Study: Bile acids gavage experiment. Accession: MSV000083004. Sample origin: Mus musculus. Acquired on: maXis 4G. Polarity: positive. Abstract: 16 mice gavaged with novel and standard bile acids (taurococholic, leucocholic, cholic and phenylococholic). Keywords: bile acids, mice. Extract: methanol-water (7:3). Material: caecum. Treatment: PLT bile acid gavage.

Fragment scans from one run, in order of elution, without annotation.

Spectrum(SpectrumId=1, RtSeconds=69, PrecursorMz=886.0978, m_z=[128.0449,153.0382,265.0795,266.0836,456.2448,523.1380,634.2641,644.0054,645.0121,648.0778,648.8665,675.4059], intensity=[4,4,100,16,4,4,4,24,4,4,4,4])

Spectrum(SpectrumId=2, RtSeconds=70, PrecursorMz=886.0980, m_z=[149.0357,196.0895,211.0529,262.1635,265.0115,265.0761,266.0469,266.0873,365.0808,385.0724,613.4498,644.0091,645.0155,745.0475,746.6783,778.1535], intensity=[6,6,5,6,4,100,6,11,6,5,5,26,10,4,4,4])

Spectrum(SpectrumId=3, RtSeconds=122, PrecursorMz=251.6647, m_z=[84.0877,93.0726,110.0756,112.0968,141.0328,146.0957,147.1167,156.0790,157.1003,166.0891,173.0146,174.9841,175.1157,191.1243,198.9318,216.9424,234.9522,235.9468], intensity=[13,7,8,7,12,6,8,9,9,11,16,7,7,7,24,23,100,6])

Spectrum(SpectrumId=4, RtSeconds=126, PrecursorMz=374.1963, m_z=[84.0852,86.1012,102.0594,129.1043,130.0894,145.0642,147.1164,183.1144,185.1652,187.0709,226.1172,227.0716,240.1345,244.1293,245.1135,262.1383,274.1003,302.0959], intensity=[34,37,34,82,38,28,50,14,61,26,32,12,14,25,19,100,23,16])

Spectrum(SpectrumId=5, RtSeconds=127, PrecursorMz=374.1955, m_z=[84.0858,86.0999,102.0576,129.1049,130.0888,145.0662,147.1156,159.0824,170.0468,185.1665,187.0728,226.1216,240.1397,244.1345,245.0813,262.1424,274.1060,354.8882], intensity=[19,34,18,100,52,41,74,16,17,86,37,29,19,23,20,85,33,21])

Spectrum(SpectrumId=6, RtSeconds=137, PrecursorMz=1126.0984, m_z=[117.0652,188.0706,189.0708,203.0558,205.0980,206.0990,207.0946,516.1131,607.2062,628.1243,758.5439,805.1649,921.9966,923.0449], intensity=[2,75,12,3,100,9,2,3,2,2,3,2,13,4])

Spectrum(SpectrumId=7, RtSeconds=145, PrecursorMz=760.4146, m_z=[144.0672,173.0953,226.1170,227.1207,242.1499,244.1230,260.1994,370.2400,371.2247,373.1589,374.1751,388.2546,390.1972,501.2383,517.2901,569.2932,586.3127,760.4164], intensity=[6,6,24,8,7,8,6,8,6,14,9,14,9,14,8,7,6,100])

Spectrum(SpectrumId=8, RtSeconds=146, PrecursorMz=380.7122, m_z=[100.0785,101.0757,102.0592,127.0905,129.1080,130.0901,145.1000,147.1146,155.0850,173.0951,201.0861,214.1552,240.0930,258.1016,260.1970,329.1182,329.1530,371.2058], intensity=[36,37,23,29,35,45,100,51,53,59,44,24,27,27,25,22,25,21])

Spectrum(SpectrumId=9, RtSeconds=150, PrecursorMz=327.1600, m_z=[84.0866,91.0589,102.0598,110.0747,119.0527,120.0835,129.1035,130.0893,136.0767,142.0845,147.0459,147.1117,148.0768,175.1191,187.1090,213.1225,217.1162,258.1483], intensity=[24,26,9,12,24,24,23,19,100,9,8,20,9,10,24,13,14,14])

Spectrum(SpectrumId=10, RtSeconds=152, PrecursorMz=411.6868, m_z=[102.0578,115.0523,129.1074,130.0897,136.0757,147.1163,157.0635,167.0780,175.0735,186.1261,203.0689,217.0805,233.0957,245.0857,246.0977,246.1806,261.0890,360.2205], intensity=[27,45,39,56,46,59,100,28,82,33,73,51,41,59,47,44,30,38])

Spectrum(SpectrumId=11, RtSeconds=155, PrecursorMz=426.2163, m_z=[120.0851,136.0808,145.0686,147.1184,167.0908,175.1214,178.0902,195.0803,212.1045,213.1176,218.1474,223.1091,224.1131,244.0958,249.1331,251.1098,266.1060,319.2032], intensity=[25,56,14,24,15,11,16,17,19,10,14,100,19,12,14,18,14,15])

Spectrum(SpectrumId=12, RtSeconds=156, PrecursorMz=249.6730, m_z=[84.0534,84.0866,86.1025,110.0772,112.0888,115.0911,116.0739,120.0881,130.0983,140.0880,144.0699,146.0890,158.0930,159.0965,175.1210,176.1270,185.1090,210.1190], intensity=[5,11,54,15,12,14,16,10,12,15,5,11,17,6,100,8,7,6])
